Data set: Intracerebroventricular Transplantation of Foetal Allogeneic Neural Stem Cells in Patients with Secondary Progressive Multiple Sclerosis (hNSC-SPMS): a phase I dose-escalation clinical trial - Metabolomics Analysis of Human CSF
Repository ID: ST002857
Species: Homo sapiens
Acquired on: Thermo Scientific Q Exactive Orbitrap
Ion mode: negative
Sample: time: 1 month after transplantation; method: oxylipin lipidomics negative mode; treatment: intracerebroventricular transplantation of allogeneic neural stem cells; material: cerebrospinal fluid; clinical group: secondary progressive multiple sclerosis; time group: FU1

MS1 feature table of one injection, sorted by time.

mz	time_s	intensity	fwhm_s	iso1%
229.0840	26	2.1e4	8	-
172.0508	26	4.7e4	18	-
120.0191	26	4.4e4	17	-
195.0882	26	2.8e4	19	-
115.0289	26	2.5e4	12	-
241.0838	26	2.4e4	10	-
121.0588	27	2.5e4	29	-
133.0589	27	2.0e4	10	-
197.0825	27	1.9e4	7	-
248.1153	27	2.1e4	6	-
585.9815	27	1.8e4	2	-
185.0462	28	2.2e4	9	-
132.0444	28	1.9e4	4	-
251.1150	28	2.7e4	27	-
159.0556	28	2.2e4	12	-
140.0818	28	1.8e4	4	-
322.8867	28	1.8e4	6	-
118.9315	28	2.2e4	22	-
187.0719	28	2.1e4	3	-
105.9345	28	1.9e4	5	-
240.0989	28	1.9e4	3	-
232.1091	29	2.6e4	5	-
161.9723	29	2.5e4	14	-
140.0580	29	2.1e4	4	-
122.0599	29	1.9e4	6	-
259.9990	29	1.9e4	5	-
136.9313	29	1.8e4	4	-
274.1314	29	2.4e4	16	-
132.0655	29	2.2e4	4	-
171.9331	29	1.9e4	4	-
128.0706	30	2.4e4	6	-
154.8945	30	1.9e4	2	-
238.1197	30	2.2e4	6	-
271.2281	30	2.1e4	2	-
141.0546	30	1.9e4	12	-
234.1247	30	2.7e4	6	-
236.1403	30	2.4e4	5	-
219.1248	31	2.4e4	8	-
222.1245	32	3.0e4	9	-
308.8862	32	4.5e4	3	-
302.9297	32	8.1e4	3	-
184.9027	32	7.9e4	4	-
248.9190	32	5.3e4	3	-
305.9275	32	4.5e4	3	-
434.8672	32	4.2e4	2	-
115.9881	32	3.6e4	2	-
284.9956	33	3.0e5	3	27
276.9140	33	1.9e5	4	-
418.8894	33	1.5e5	3	27
290.9343	33	1.2e5	3	-
160.9817	33	9.5e4	6	-
263.9175	33	8.2e4	3	-
294.8802	33	6.7e4	3	-
276.9071	33	6.6e4	3	-
360.9419	33	6.4e4	3	-
361.8920	33	6.1e4	3	-
308.9055	33	6.0e4	4	-
314.9699	33	5.6e4	3	-
412.8762	33	5.4e4	3	-
286.9575	33	5.2e4	3	-
243.0361	33	4.4e4	3	-
278.9080	33	4.3e4	3	-
260.9419	33	4.1e4	3	-
300.9730	33	3.8e4	2	-
271.9574	33	3.5e4	2	-
400.9378	33	3.5e4	2	-
187.0092	33	3.3e4	3	-
532.8702	33	3.3e4	1	-
427.9203	33	3.2e4	1	-
212.0048	33	3.2e4	3	-
289.9234	33	2.9e4	3	-
460.8675	33	2.6e4	1	-
262.9303	33	3.1e5	3	25
402.9170	33	2.9e5	3	31
148.9487	33	2.7e5	4	-
307.9073	33	2.0e5	4	-
129.0033	33	1.7e5	4	-
120.9536	33	1.4e5	4	-
255.9801	33	1.3e5	3	27
276.9541	33	1.1e5	3	-
164.9436	33	1.1e5	4	-
421.8883	33	9.1e4	3	-
126.9876	33	8.9e4	4	-
139.9829	33	8.3e4	3	-
234.9349	33	7.6e4	3	-
253.9644	33	7.1e4	3	-
516.8974	33	7.1e4	2	55
458.8697	33	7.0e4	3	-
231.9161	33	6.3e4	3	-
529.0913	33	6.3e4	3	55
330.9756	33	6.0e4	3	-
143.0191	33	5.9e4	3	-
369.9604	33	5.6e4	2	-
331.0012	33	5.3e4	3	-
298.8841	33	5.3e4	3	-
297.8784	33	4.7e4	3	-
470.9047	33	4.6e4	3	-
236.9325	33	4.5e4	3	-
153.9987	33	4.2e4	3	-
275.0628	33	4.1e4	3	-
459.8709	33	4.1e4	3	-
310.9860	33	4.0e4	2	-
122.9509	33	3.9e4	3	-
116.9849	33	3.8e4	3	-
598.0076	33	3.7e4	3	-
247.0312	33	3.4e4	3	-
378.9077	33	3.4e4	2	-
265.8775	33	3.3e4	3	-
400.9730	33	3.2e4	1	-
258.9793	33	3.0e4	2	-
241.9643	33	2.9e4	2	-
266.8854	33	2.6e4	2	-
131.9834	33	2.6e5	4	11
322.9416	33	2.3e5	3	34
500.9204	33	1.8e5	3	53
384.9604	33	1.5e5	3	-
136.9390	33	1.4e5	4	-
389.8868	33	1.3e5	3	-
278.9152	33	1.3e5	3	-
150.9460	33	1.1e5	4	-
216.9689	33	1.1e5	3	-
278.9250	33	9.6e4	3	-
269.9596	33	7.8e4	3	-
256.9641	33	7.5e4	3	-
294.9465	33	7.4e4	3	-
390.9168	33	7.0e4	2	40
102.9874	33	6.5e4	4	-
277.9037	33	6.2e4	4	-
426.9191	33	5.7e4	2	-
422.8872	33	5.6e4	3	-
200.9887	33	5.5e4	3	-
230.9087	33	5.4e4	3	-
216.9950	33	5.0e4	4	-
280.9126	33	5.0e4	3	-
247.9112	33	4.8e4	3	-
498.9406	33	4.6e4	2	-
330.9494	33	4.1e4	3	-
401.9507	33	3.8e4	4	-
503.8679	33	3.6e4	2	-
399.9779	33	3.4e4	1	-
205.0020	33	3.2e4	3	-
220.9238	33	3.1e4	3	-
260.9510	33	2.9e4	2	-
313.9222	33	2.9e4	2	-
680.0572	33	2.8e4	3	-
144.9982	33	2.2e4	3	-
114.9873	34	2.6e5	5	-
164.9341	34	2.1e5	4	-
203.0043	34	1.9e5	4	-
217.0202	34	1.8e5	4	-
358.9447	34	1.6e5	3	-
155.9780	34	1.3e5	4	-
472.9250	34	1.1e5	2	48
208.9606	34	1.1e5	4	-
359.9456	34	7.6e4	3	-
398.9757	34	7.5e4	2	-
289.9494	34	6.7e4	3	-
243.9799	34	6.6e4	3	-
142.9826	34	6.5e4	3	-
316.9854	34	6.3e4	3	-
235.9218	34	5.9e4	3	-
154.9827	34	5.5e4	4	-
197.0049	34	4.7e4	3	-
376.9103	34	4.6e4	2	-
146.9695	34	4.5e4	3	-
229.0203	34	4.1e4	3	-
185.0300	34	3.9e4	3	-
391.8839	34	3.8e4	2	-
309.9047	34	3.8e4	3	-
172.9934	34	3.7e4	3	-
200.0046	34	3.6e4	3	-
266.9251	34	3.2e4	1	-
259.0786	34	1.2e5	1	-
426.9321	34	1.1e5	3	-
380.9267	34	8.3e4	3	-
279.9119	34	7.3e4	4	-
338.9674	34	6.3e4	3	-
457.8745	34	6.3e4	3	-
239.1148	34	4.9e4	3	-
452.9477	34	4.9e4	3	-
175.9679	34	4.7e4	4	-
127.9828	34	4.3e4	3	-
149.9496	34	3.8e4	3	-
201.9840	34	2.6e4	3	-
340.9465	35	3.0e5	2	27
232.9232	35	1.0e5	4	-
343.8937	35	7.5e4	4	-
232.9316	35	7.1e4	2	-
356.9242	35	4.6e4	4	-
352.9120	35	1.5e5	1	-
411.8808	35	1.5e5	1	-
292.9745	35	1.5e5	2	-
406.9670	35	1.5e5	2	-
270.9921	35	1.3e5	2	-
216.9367	35	1.2e5	1	-
284.9247	35	1.2e5	1	-
242.9432	35	1.2e5	3	-
306.9900	35	1.1e5	1	-
285.0078	35	9.9e4	3	-
360.9617	35	7.5e4	2	-
680.8836	35	3.1e5	2	35
326.9033	35	2.1e5	2	-
748.8708	35	2.0e5	2	-
365.8879	35	1.7e5	2	-
329.9016	35	1.4e5	2	-
254.9262	35	1.2e5	2	-
328.9037	35	1.1e5	2	-
261.9141	35	1.0e5	2	-
530.8655	35	9.5e4	2	-
297.9006	35	9.1e4	2	-
420.9829	35	8.6e4	2	-
501.8628	35	7.2e4	2	-
374.9771	35	6.8e4	2	-
398.8859	35	6.1e4	2	-
352.9954	35	5.4e4	2	-
154.9951	35	4.8e4	2	-
198.0779	35	4.8e4	18	-
151.0113	35	4.7e4	2	-
260.9179	35	3.9e4	5	-
292.9868	36	2.3e5	3	-
194.9730	36	1.9e5	2	-
428.9614	36	1.9e5	2	-
700.9125	36	1.3e5	2	-
258.9157	36	1.2e5	2	-
239.0147	36	1.1e5	2	-
304.9480	36	1.1e5	2	-
462.8779	36	9.8e4	2	-
666.8412	36	9.7e4	2	-
107.0431	36	9.1e4	21	-
322.9137	36	9.1e4	2	-
598.8529	36	8.9e4	2	-
433.8749	36	8.8e4	2	-
171.0014	36	7.5e4	2	-
465.8758	36	7.0e4	2	-
464.8782	36	6.7e4	2	-
342.8726	36	6.5e4	2	-
532.8655	36	6.3e4	2	-
601.8509	36	6.2e4	1	-
712.8610	36	6.2e4	1	-
569.8505	36	5.9e4	1	-
533.8640	36	5.9e4	2	-
669.8391	36	5.6e4	2	-
600.8536	36	5.3e4	2	-
644.8742	36	5.3e4	1	-
274.8853	36	4.7e4	2	-
410.8601	36	4.5e4	2	-
278.9709	36	3.6e4	2	-
360.9741	36	2.4e5	3	-
496.9500	36	2.1e5	2	-
632.9252	36	1.8e5	2	-
396.8909	36	1.7e5	2	-
768.8998	36	1.0e5	2	-
581.0289	36	8.3e4	2	-
224.0315	36	7.6e4	6	-
734.8285	36	6.8e4	2	-
196.9711	36	6.8e4	2	-
313.9481	36	6.4e4	2	-
603.9095	36	5.7e4	2	-
423.9459	36	5.6e4	2	-
346.9582	36	5.1e4	1	-
372.9350	36	5.1e4	2	-
668.8409	36	4.9e4	1	-
491.9337	36	4.9e4	2	-
246.9446	36	4.9e4	2	-
290.9713	36	4.7e4	1	-
563.9147	36	4.0e4	2	-
747.8689	36	1.9e5	1	-
417.0478	36	1.5e5	2	-
349.0605	36	1.0e5	2	-
782.9142	36	1.0e5	2	-
649.0163	36	7.6e4	2	-
508.9104	36	6.1e4	2	-
445.0544	36	6.0e4	1	-
736.8281	36	4.6e4	2	-
739.8832	36	4.5e4	1	-
142.9950	36	4.5e4	2	-
371.9010	36	3.7e4	2	-
781.8629	37	2.8e5	1	-
793.3618	37	2.4e5	1	-
794.8646	37	2.3e5	2	-
759.3683	37	2.0e5	1	-
213.0849	37	1.8e5	3	-
564.9371	37	1.7e5	2	-
145.0971	37	1.6e5	3	-
378.9181	37	1.5e5	3	-
173.1035	37	1.4e5	4	-
332.9218	37	1.4e5	2	-
718.8539	37	1.4e5	2	-
756.9852	37	1.3e5	2	-
782.3646	37	1.3e5	1	-
621.0103	37	1.3e5	2	-
485.0350	37	1.2e5	2	-
766.8534	37	1.2e5	1	-
553.0231	37	1.2e5	2	-
314.9325	37	9.3e4	2	-
287.9708	37	6.2e4	5	-
717.0037	37	5.9e4	1	-
627.9081	37	5.6e4	1	-
400.9090	37	2.3e5	2	-
310.9309	37	1.0e5	3	-
131.0813	37	8.9e4	3	-
322.9042	37	2.7e5	2	-
244.8879	38	3.0e5	1	-
660.6624	38	3.0e5	1	-
716.6239	38	2.9e5	1	-
664.7000	38	2.7e5	1	-
724.6561	38	2.6e5	1	-
236.8560	38	2.5e5	3	-
176.8998	38	2.4e5	2	-
332.8545	38	2.4e5	2	-
334.8515	38	2.4e5	2	-
292.8527	38	2.4e5	1	-
544.7446	38	2.2e5	1	-
282.9579	38	2.1e5	1	-
294.8144	38	2.1e5	1	-
292.8179	38	1.6e5	4	-
704.5987	38	3.1e5	2	-
270.9922	38	3.1e5	2	-
213.0487	38	2.9e5	2	-
272.9290	38	2.6e5	4	-
408.7698	38	2.6e5	3	-
764.5540	38	2.1e5	1	-
206.9078	38	2.1e5	5	-
644.6426	38	2.0e5	2	-
594.6718	38	1.9e5	2	-
274.9262	38	1.8e5	6	-
214.9699	38	1.8e5	2	-
264.9273	38	1.8e5	2	-
400.8718	38	1.8e5	1	-
350.8111	38	1.7e5	2	-
606.6517	38	1.6e5	1	-
274.9565	38	1.6e5	1	-
604.6536	38	1.2e5	1	-
120.9535	39	2.4e5	4	-
596.6222	39	2.4e5	3	-
266.8640	39	2.4e5	3	-
756.5223	39	2.1e5	6	-
700.5595	39	1.9e5	4	-
468.7253	39	1.7e5	4	-
208.9048	39	1.7e5	3	-
478.7074	39	1.7e5	2	-
652.6295	39	1.6e5	1	-
164.9084	39	1.4e5	2	-
480.7046	39	1.4e5	2	-
386.9252	39	1.2e5	2	-
516.7894	39	1.1e5	1	-
203.0038	39	3.0e5	3	-
526.6839	39	2.8e5	3	-
294.8035	39	2.8e5	5	-
642.6010	39	2.5e5	4	-
634.6134	39	2.2e5	5	-
264.8669	39	2.1e5	4	-
754.5256	39	2.1e5	2	-
594.6247	39	2.1e5	3	-
324.8227	39	2.0e5	5	-
260.9634	39	1.9e5	4	-
252.9011	39	1.8e5	4	-
257.0753	39	1.8e5	2	-
663.5715	39	1.8e5	1	-
322.8255	39	1.5e5	3	-
536.6658	39	1.3e5	1	-
448.8018	39	2.7e5	5	-
388.8462	39	2.3e5	6	-
692.5277	39	2.3e5	5	-
657.5583	39	2.2e5	3	-
538.6629	39	1.8e5	2	-
659.5549	39	1.5e5	4	-
626.6714	39	1.4e5	2	-
254.8984	39	1.2e5	3	-
352.7735	39	1.2e5	2	-
595.5834	39	2.8e5	4	-
683.5200	39	2.6e5	5	-
292.8066	39	2.3e5	5	-
314.7941	39	2.3e5	6	-
566.7161	39	1.9e5	6	-
624.5627	40	2.7e5	4	-
518.6518	40	2.3e5	5	-
380.8902	40	2.2e5	7	-
629.5768	40	2.0e5	5	-
658.5557	40	1.9e5	2	-
592.5865	40	1.8e5	3	-
770.4596	40	1.7e5	3	-
254.8380	40	1.7e5	4	-
721.1470	40	1.3e5	2	-
745.4954	40	1.2e5	2	-
799.4392	40	1.2e5	2	-
600.5968	40	1.1e5	2	-
249.0132	40	1.1e5	3	-
492.8135	40	2.6e5	8	-
655.5391	40	2.4e5	4	-
556.7630	40	2.4e5	6	-
670.6841	40	2.2e5	9	-
687.5359	40	1.8e5	4	-
247.0306	40	1.7e5	2	-
466.6816	40	1.7e5	5	-
719.1493	40	1.6e5	8	-
412.7178	40	1.4e5	3	-
352.7623	40	1.3e5	3	-
524.6407	40	1.3e5	4	-
565.6055	40	1.0e5	1	-
